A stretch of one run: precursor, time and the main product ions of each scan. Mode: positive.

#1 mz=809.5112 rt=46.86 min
184.0333 57
624.6471 53
650.6287 17
668.7517 100
724.6731 32
749.6475 24
750.6600 90
751.6764 21
791.7876 94
792.7573 22

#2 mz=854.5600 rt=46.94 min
286.9728 100
288.0563 25
549.5338 71
590.6624 19
599.5660 16
669.7153 57
795.6676 30
796.7572 19
836.7524 53
837.6616 84

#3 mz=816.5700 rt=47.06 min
125.0000 5
184.0725 87
185.0768 9
236.2352 8
252.2672 12
264.2674 100
282.2784 12
449.4186 4
453.1291 5
629.7062 4

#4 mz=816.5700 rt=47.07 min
184.0704 17
264.2668 58
461.2540 33
463.3640 19
474.5140 72
492.5377 72
631.7138 100
780.6990 17
798.6674 78
799.7030 20

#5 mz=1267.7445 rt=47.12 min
730.4095 8
902.7307 100
903.8088 23
1064.8492 83
1065.8928 16

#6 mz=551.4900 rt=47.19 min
238.2573 11
265.2612 6
266.3154 8
313.3464 58
314.3594 100
315.3465 49
491.5231 8
495.3889 22
533.5526 25
534.6685 11

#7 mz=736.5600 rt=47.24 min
184.1191 5
390.4150 3
549.6327 16
550.6604 23
551.6241 100
677.3958 3
678.6530 36
693.1364 3
718.6449 5
719.6339 4

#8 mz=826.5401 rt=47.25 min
184.0591 84
470.1508 11
560.4668 25
643.8533 7
739.7635 12
766.7284 15
767.7473 21
792.7721 12
808.6749 100
809.6025 11

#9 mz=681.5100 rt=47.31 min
124.9995 5
184.0726 100
185.0763 38
186.0770 34
187.0806 4

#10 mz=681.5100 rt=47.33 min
184.0697 100
185.0468 41
186.0527 34
187.0400 5
663.7283 2

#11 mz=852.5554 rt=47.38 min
184.1014 39
287.1007 56
492.7168 35
609.4493 44
694.7191 38
775.7413 30
793.5242 100
809.1511 45
818.8041 30
834.8328 78

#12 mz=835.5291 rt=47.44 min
475.2988 41
479.2678 76
481.2609 7
497.2739 100
497.9968 9
575.7140 24
747.6903 6
750.6377 20
776.5425 13
817.5778 19

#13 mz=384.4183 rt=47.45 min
103.0718 6
175.1599 7
184.1490 3
212.2414 50
268.3271 6
337.2572 6
338.4003 11
366.4431 100
367.3976 5

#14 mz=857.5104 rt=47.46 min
264.9991 2
283.0005 100
283.8344 2
575.5881 40
597.5795 64
615.6724 6

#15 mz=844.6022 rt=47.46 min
146.9822 4
184.0727 100
225.7660 3
255.2309 5
264.2680 17
283.2644 4
463.2209 6
464.2224 5
482.2327 4
487.2165 4

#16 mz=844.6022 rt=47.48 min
184.0344 5
463.3456 3
482.2743 3
520.5453 4
659.7036 38
662.5750 8
808.7455 13
810.7064 39
826.7129 100
827.7168 3

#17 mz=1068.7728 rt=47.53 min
99.0438 3
111.0438 3
155.0697 3
227.1999 96
255.2310 76
283.2624 100

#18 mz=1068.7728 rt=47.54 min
227.1893 31
255.2296 45
283.2787 100
1051.7249 15

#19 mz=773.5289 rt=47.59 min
184.0643 22
337.3144 23
339.3636 25
588.7050 26
601.6924 61
675.7666 34
714.5966 32
737.6782 28
755.0154 17
755.6855 100

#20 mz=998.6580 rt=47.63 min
494.7006 48
674.7075 56
763.6776 7
818.5653 8
836.5660 100
858.7822 8
879.7676 23
963.9678 11
980.6029 15
981.5923 12

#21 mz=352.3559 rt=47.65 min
212.1850 35
226.1934 60
240.2289 74
254.2697 90
268.2620 69
282.3352 87
303.3094 100
321.3483 84
334.2320 93
335.2911 37

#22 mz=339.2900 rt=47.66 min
95.1193 28
97.0849 11
109.0951 24
121.1245 16
135.1411 28
149.1410 19
151.1816 13
163.1916 12
247.2657 60
265.2728 100

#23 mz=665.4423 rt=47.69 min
347.2127 12
541.5988 15
552.3690 9
553.4979 11
607.4205 100
608.5796 35
609.4838 93
646.6859 13
647.5724 42
648.4625 14

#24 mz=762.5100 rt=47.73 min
184.0082 10
575.6323 13
576.6448 19
577.5930 100
578.2874 4
744.6697 3

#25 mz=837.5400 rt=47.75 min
473.3536 29
475.3843 40
481.2465 36
499.1990 81
501.2164 27
513.6588 54
577.5538 25
778.7982 32
779.7424 25
819.6819 100

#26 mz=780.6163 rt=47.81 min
227.2023 79
255.2428 100
299.2793 2
387.3268 2
639.7054 5
762.6157 8
763.7333 4

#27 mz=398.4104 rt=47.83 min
113.0481 4
272.2708 3
282.3070 49
284.3468 7
299.1453 12
354.4386 7
356.4205 4
363.4132 4
380.4115 100
381.3472 28

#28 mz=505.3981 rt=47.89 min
209.2101 5
295.2840 7
377.4482 7
393.1094 4
401.4414 5
435.3695 4
449.2907 13
487.5442 100
488.4515 8
497.1042 6

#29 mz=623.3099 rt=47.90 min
249.2545 2
267.2400 47
322.0582 30
567.3896 9
604.7478 4
606.2311 100

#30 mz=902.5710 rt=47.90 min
106.9020 5
133.0861 9
184.0731 24
227.1997 100
228.2031 26
255.2309 11
308.9695 5
342.9762 5
817.4918 18
833.6934 5

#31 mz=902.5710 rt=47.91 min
227.2408 100
228.2891 26
648.5884 32
717.8936 75
761.6495 26
817.6345 75
842.7252 24
883.5913 25
884.8735 56
885.7565 24

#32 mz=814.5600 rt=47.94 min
183.9951 51
456.2119 8
476.4032 8
629.6505 100
673.6886 9
754.6899 8
756.7128 10
778.5850 8
796.7366 44
797.5914 10

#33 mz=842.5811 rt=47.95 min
184.0725 100
185.0772 4
231.2879 3
264.2677 29
267.0410 5
463.2194 5
464.2244 8
485.1999 8
486.2034 12
650.6714 3

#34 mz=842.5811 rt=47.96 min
461.2531 10
463.3114 10
485.3664 11
486.4066 11
576.6787 10
657.7789 36
660.5789 10
806.7510 19
808.8365 20
824.7113 100

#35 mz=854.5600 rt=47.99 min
575.6165 32
599.6003 21
669.7629 38
767.6998 20
774.7750 16
795.8027 20
796.8000 21
818.6897 21
836.7887 100
837.7435 42

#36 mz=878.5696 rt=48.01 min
106.9024 9
133.0860 8
184.0725 27
268.9764 8
286.9892 100
304.9994 15
507.5495 7
554.3218 6
658.3163 6
705.0764 7

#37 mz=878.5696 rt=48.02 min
283.3036 3
287.0118 100
615.5813 5
623.3021 7
802.8768 6
842.7039 3
848.4304 3
860.2991 4
860.9624 15
861.7128 10

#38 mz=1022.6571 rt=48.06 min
264.2622 15
518.6305 47
536.6462 89
680.7767 19
698.5945 34
859.6541 23
860.8596 46
937.4551 10
965.1614 8
1004.8403 100

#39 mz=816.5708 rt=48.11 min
184.0577 32
461.3040 16
631.6475 100
773.4963 13
780.7362 19
782.7352 23
784.5291 11
797.2898 16
798.6665 83
799.7762 19

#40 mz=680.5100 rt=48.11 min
124.9993 2
184.0727 100
185.0764 27
186.0771 13

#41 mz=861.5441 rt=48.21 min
479.1563 40
497.3305 52
499.2730 19
501.3993 16
519.6510 22
537.6086 14
601.6647 100
676.7803 31
843.7694 64
844.7255 14

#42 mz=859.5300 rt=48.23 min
283.0177 26
284.1073 13
285.0555 7
576.6704 7
597.6541 8
598.7073 9
599.6770 100
674.7686 12
728.5863 7
841.6429 15

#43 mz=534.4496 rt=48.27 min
447.4714 13
474.4539 8
476.5038 13
479.2196 38
498.7388 13
499.4914 7
502.5903 8
516.5510 100
517.5104 34
525.7900 7

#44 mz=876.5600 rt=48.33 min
575.6504 20
616.6189 34
689.5859 12
691.8698 41
791.7170 49
816.4916 24
817.7661 15
818.6595 12
858.7622 100
859.7660 25

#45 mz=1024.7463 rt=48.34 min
99.0438 3
111.0439 3
133.0855 2
155.0698 3
227.1999 96
255.2310 76
283.2624 100

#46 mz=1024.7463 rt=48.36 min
227.1481 46
255.1807 53
283.2036 100
284.0334 3
327.2125 2
543.4639 3
1007.8469 16

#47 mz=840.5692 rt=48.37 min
184.0566 17
485.3918 21
574.5859 26
655.6804 100
742.7505 15
753.7111 14
804.6901 15
808.7562 18
822.8184 74
823.6665 17

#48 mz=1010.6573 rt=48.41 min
309.2304 7
506.5792 70
524.8031 8
726.7000 10
830.7935 13
848.7562 9
935.0228 13
979.1130 7
992.7181 100
993.7382 14

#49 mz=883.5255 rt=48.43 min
283.0554 75
601.6073 35
621.5226 2
623.6472 100
641.6352 7

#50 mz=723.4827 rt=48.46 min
146.9813 9
179.1576 2
184.0727 100
185.0764 14
186.0757 4
309.2787 3
393.4348 2
450.3025 2
540.4744 53
664.4661 25

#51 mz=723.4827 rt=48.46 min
184.1844 14
364.4399 5
390.4138 20
391.4048 5
663.8550 5
664.6335 100
665.6001 8
704.7969 8
705.6229 17
706.5455 7

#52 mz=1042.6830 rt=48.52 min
538.6877 20
556.6305 100
557.4287 4
718.6176 29
821.7156 6
879.9421 6
880.7382 42
895.4963 3
951.7440 25
1024.8312 8

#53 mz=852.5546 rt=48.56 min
184.1505 43
496.3580 16
625.7618 15
697.3655 17
793.6263 35
794.8998 20
817.6841 26
818.7332 18
820.6385 34
834.7682 100

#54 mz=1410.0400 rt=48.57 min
704.6083 76
705.6162 100
706.6168 38
718.6558 10
719.6422 14
720.7231 6
888.7261 6
889.7825 3
1350.3156 3
1351.2106 3

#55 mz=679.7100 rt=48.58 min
184.0726 100
185.0763 14
340.3562 19

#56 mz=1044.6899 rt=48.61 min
538.6649 16
539.6182 21
556.5966 44
557.5976 100
558.6616 88
719.7031 23
720.7177 35
881.7927 29
882.7975 67
1027.0037 16

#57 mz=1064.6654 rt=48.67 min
527.2639 4
902.7690 100
903.7827 49

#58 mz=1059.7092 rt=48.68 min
310.3377 25
324.0631 22
459.4572 22
573.6835 22
911.5500 24
985.6639 36
1014.2529 100
1035.3551 30
1041.4430 78
1042.1604 36

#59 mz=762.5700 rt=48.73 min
184.0028 10
184.9375 2
575.5941 11
576.6013 18
577.5875 100
603.6766 4
621.7041 38
703.5658 2
704.6073 16
744.6543 3

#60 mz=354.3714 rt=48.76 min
103.0649 100
175.1059 63
175.8681 3
318.3890 3
326.3492 4
336.3655 31
337.2987 48

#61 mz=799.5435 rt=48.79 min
339.3848 17
363.3328 12
627.6203 60
701.7904 27
725.7264 9
740.0941 11
740.7321 13
743.7133 10
763.7041 10
781.6602 100

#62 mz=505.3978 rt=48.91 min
431.5217 5
433.4538 6
445.5061 6
447.4153 9
449.5069 6
469.7013 7
473.4835 4
487.5074 100
488.5353 9
496.9543 14

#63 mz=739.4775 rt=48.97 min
184.0726 100
185.0761 17
186.0768 8
599.5002 3

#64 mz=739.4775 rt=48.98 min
184.0095 100
185.0741 21
364.3792 19
377.2797 25
459.3513 18
599.5958 86
681.5243 53
721.8818 17
722.6055 78
723.5404 17

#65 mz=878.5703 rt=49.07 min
287.0417 32
309.3617 35
509.6232 19
793.6443 100
820.8390 65
834.6119 22
842.6063 22
849.4536 23
860.8345 66
870.7771 22

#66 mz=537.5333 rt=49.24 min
149.0441 67
150.0426 23
167.0548 27
281.0496 54
282.0502 47
299.0605 91
300.0609 100
344.9756 19
345.9755 28
416.0355 54

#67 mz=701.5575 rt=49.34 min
184.0445 100
641.5728 13
642.5450 5
683.6303 14

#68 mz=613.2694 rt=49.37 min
239.2205 38
325.3033 3
339.3238 10
340.0262 20
356.1325 3
357.1044 4
358.1042 3
594.5399 5
596.2119 100

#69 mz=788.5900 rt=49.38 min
184.0734 24
185.0280 2
601.6661 10
602.6555 14
603.6410 100
604.4558 5
730.6151 27
770.6920 4

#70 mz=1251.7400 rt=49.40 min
226.0674 3
388.1205 6
389.1232 3
884.6046 17
885.6071 48
886.6097 62
1046.6593 2
1047.6610 10
1048.6615 21
1251.7412 100

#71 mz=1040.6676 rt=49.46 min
518.7023 7
536.7145 9
554.6216 11
698.7212 5
860.7794 14
878.8585 6
1022.8107 100
1023.7690 3

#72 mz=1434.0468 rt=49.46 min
704.6522 94
705.5828 3
718.7410 11
729.8411 3
730.6730 100
731.3441 4
744.6855 16
887.8740 5
913.7683 7
1375.3115 6

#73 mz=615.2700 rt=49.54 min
239.2356 25
240.2693 6
241.3052 5
340.1108 5
341.0641 4
342.0796 11
596.9819 5
598.2664 100
599.2596 2

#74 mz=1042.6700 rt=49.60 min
536.8217 6
537.7276 12
538.5722 10
556.5948 18
862.8391 12
880.8303 16
919.2496 8
923.6317 6
951.7910 15
1024.8030 100

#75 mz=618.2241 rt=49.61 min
308.2850 24
335.4162 13
364.3228 12
505.4687 14
558.6141 14
560.4271 17
574.6598 19
599.7493 87
600.6814 100
601.5706 31

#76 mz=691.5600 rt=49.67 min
184.0726 100
185.0763 26
186.0770 13

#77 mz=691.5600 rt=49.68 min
184.0419 100
185.0257 31
186.0022 11
672.7393 3
673.6580 15

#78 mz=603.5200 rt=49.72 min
177.1789 23
265.2977 76
339.4168 55
340.3390 100
341.4121 52
345.3701 33
346.3585 41
529.6055 22
585.7332 64
586.5832 24

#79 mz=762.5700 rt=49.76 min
184.0199 21
184.9808 3
575.5641 15
576.5797 15
577.5978 100
621.7018 6
703.6371 2
704.6368 19
744.6047 10
745.6409 3

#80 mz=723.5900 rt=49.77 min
124.9991 3
184.0726 100
185.0763 24
186.0771 12
540.4749 7
664.4647 2

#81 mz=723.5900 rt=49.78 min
184.0434 100
185.0263 25
186.0328 6
664.5665 10
704.7242 5
705.6527 5

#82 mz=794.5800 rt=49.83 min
184.0190 10
339.3251 5
609.6741 17
653.6082 100
654.4080 4
661.5659 10
707.6125 7
735.5347 7
736.8323 3
776.7639 14

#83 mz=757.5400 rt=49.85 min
155.0098 8
184.0728 100
185.0765 29
186.0770 18
187.0806 3
207.9978 3
265.2517 3
339.2889 11

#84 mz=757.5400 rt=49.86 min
183.9959 37
185.0691 20
186.0878 13
339.2983 100
340.2866 6
419.3519 10
616.6692 7
683.7649 9
739.6609 91
740.5596 7

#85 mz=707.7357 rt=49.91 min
184.0347 23
185.0682 2
354.4002 100
355.3743 91
356.0671 4
567.6035 3
652.5601 4
690.6482 17
691.5701 6

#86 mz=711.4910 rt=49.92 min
105.0698 3
146.9811 14
184.0726 22
185.0767 4
236.2353 3
264.2670 3
340.3228 3
528.4730 100
580.6364 2
652.4648 46

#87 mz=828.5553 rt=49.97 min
184.0844 51
476.3453 22
573.6177 15
574.4318 16
687.8472 16
754.5493 14
768.7461 49
794.7894 28
810.8074 100
811.7103 22

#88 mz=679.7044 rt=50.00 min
184.0726 100
185.0763 20
186.0770 4
340.3562 67

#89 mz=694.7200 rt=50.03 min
184.0726 100
185.0763 26
186.0770 12

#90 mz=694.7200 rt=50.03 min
184.0278 69
185.0099 19
186.1209 10
340.3627 20
341.3939 20
354.4102 89
355.3814 100
570.5341 18
676.5538 6
677.5012 6

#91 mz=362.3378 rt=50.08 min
149.1086 18
170.0348 12
193.1700 15
203.1531 15
205.0026 11
222.1607 12
302.2696 27
334.3881 13
344.3979 100
345.2720 49

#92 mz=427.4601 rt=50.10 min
129.0723 11
185.0733 62
203.0726 15
217.0775 5
269.1863 50
287.2722 11
297.1885 26
315.2365 100
409.3899 31
410.4725 18

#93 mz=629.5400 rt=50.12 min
177.1811 32
265.3228 54
266.2588 55
272.2540 30
340.3042 64
341.3287 49
345.2658 40
346.3777 75
347.2963 65
611.5945 100

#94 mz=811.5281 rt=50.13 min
184.0664 4
546.5841 3
625.7064 8
626.6129 100
627.6575 3
670.6119 17
726.6494 5
753.6676 6
793.6608 11
794.6880 5

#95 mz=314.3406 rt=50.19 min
296.3366 100
297.3322 6

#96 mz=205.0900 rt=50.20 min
84.0971 4
105.0373 4
120.0874 5
121.1492 4
123.1478 3
148.1128 3
149.0139 100
162.0870 17
164.0655 10
187.2100 30

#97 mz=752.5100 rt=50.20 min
95.0853 3
121.1008 3
146.9813 100
184.0726 16
237.2202 4
439.2205 6
547.4707 38
569.4520 61
693.4438 10
752.5145 3

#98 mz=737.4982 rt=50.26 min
184.0722 100
227.2858 41
311.3712 37
552.6544 31
596.8279 59
677.6969 48
678.5763 53
679.7659 45
719.6666 65
720.6068 31

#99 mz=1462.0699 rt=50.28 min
730.6860 85
731.6715 100
732.6512 29
744.6763 10
745.6893 14
746.6937 4
913.8486 4
914.7628 6
915.7927 2
1402.2942 4

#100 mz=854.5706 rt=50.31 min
599.4382 12
669.8309 11
691.6439 11
713.8845 11
718.7042 12
767.7277 19
796.7291 15
820.0243 12
836.8228 100
837.7507 31

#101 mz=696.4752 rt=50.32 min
184.0726 46
185.0763 22
480.2369 21
527.2532 46
528.2569 100
536.3038 25
583.3134 21
584.3192 71
592.3616 23
640.3814 24

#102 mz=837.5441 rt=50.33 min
146.9814 13
184.0725 100
185.0766 10
227.1995 10
228.2026 6
547.4722 4
569.4543 16
693.4412 11
712.4120 4
752.5136 6

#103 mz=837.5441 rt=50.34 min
184.0406 11
227.2299 8
577.6479 6
652.7075 28
706.7063 7
707.6653 6
752.6489 100
778.6819 14
805.8132 6
819.8309 35

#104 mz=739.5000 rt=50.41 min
210.9667 22
265.2147 67
303.2613 60
321.2670 20
401.2854 29
419.2865 24
457.2890 28
475.3279 40
603.6053 100
680.5690 27

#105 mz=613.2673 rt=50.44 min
239.1943 32
340.0156 15
341.2288 3
355.0242 6
356.1001 9
357.0796 15
358.0908 16
557.5601 3
594.5826 11
596.0953 100

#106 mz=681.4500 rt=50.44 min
184.0727 49
262.2522 41
263.2549 24
440.2058 20
441.2084 24
497.2696 25
512.2614 68
513.2651 100
568.3239 24
569.3278 59

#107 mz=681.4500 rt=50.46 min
553.4985 2
568.4204 7
569.4255 14
609.4819 4
623.5908 2
624.5212 25
625.4666 100
626.3403 6

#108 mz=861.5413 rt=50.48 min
282.9825 16
284.0105 7
284.9634 4
578.7413 2
579.6055 7
600.7142 2
601.6086 22
730.6456 100
731.5229 3
843.7458 6

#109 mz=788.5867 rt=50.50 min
184.0298 20
601.6475 12
602.6978 13
603.6517 83
647.7374 3
730.6390 100
731.7021 3
770.8750 4
771.7686 3

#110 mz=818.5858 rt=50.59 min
184.0247 21
633.6917 41
677.6254 31
720.7112 23
731.4877 15
759.5963 20
760.8981 24
784.7334 27
800.7682 100
801.7544 24

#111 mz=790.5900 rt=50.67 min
184.0194 100
185.1022 2
605.6424 35
731.5878 2
732.5989 7
772.6964 14
773.6847 4

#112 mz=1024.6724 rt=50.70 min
264.2750 5
520.5673 37
538.5576 7
682.6436 10
844.7456 10
862.6393 11
910.8567 3
966.8524 3
1006.7777 100
1007.6047 2

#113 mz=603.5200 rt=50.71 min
243.1780 6
265.3122 7
272.3327 6
313.3153 46
314.2849 77
315.2838 47
341.3433 49
342.3352 100
343.3045 66
585.6038 12

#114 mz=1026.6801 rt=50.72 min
520.7874 15
521.6711 21
522.6753 21
538.7487 8
540.7660 6
684.6818 6
846.8079 14
990.9293 7
994.8943 7
1008.8080 100

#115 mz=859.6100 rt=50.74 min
283.0432 100
284.2483 2
495.3783 4
521.4105 6
577.5963 35
599.5942 35
603.3622 3
617.5582 5
841.8270 7

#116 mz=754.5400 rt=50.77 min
184.0065 100
570.5483 9
571.5421 7
693.6997 6
694.5521 59
695.5493 43

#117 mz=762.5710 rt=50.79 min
184.0479 100
185.0613 13
575.5935 7
576.6067 11
577.6025 89
621.6292 25
703.6707 13
704.7274 83
744.6119 43
745.5828 4

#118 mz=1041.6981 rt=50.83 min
310.3348 20
547.3989 20
555.4681 54
717.6339 17
785.5667 20
797.8529 26
926.4661 19
939.3730 49
1009.8781 41
1023.8723 100

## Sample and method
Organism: Homo sapiens
MS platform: LTQ Orbitrap Velos
Sample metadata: material: primary human airway epithelial cells; time: 24 h; method: lipidomics LC-MS/MS positive mode, HSS T3 column, LTQ Orbitrap Velos; treatment: icMERS-CoV infection
Title: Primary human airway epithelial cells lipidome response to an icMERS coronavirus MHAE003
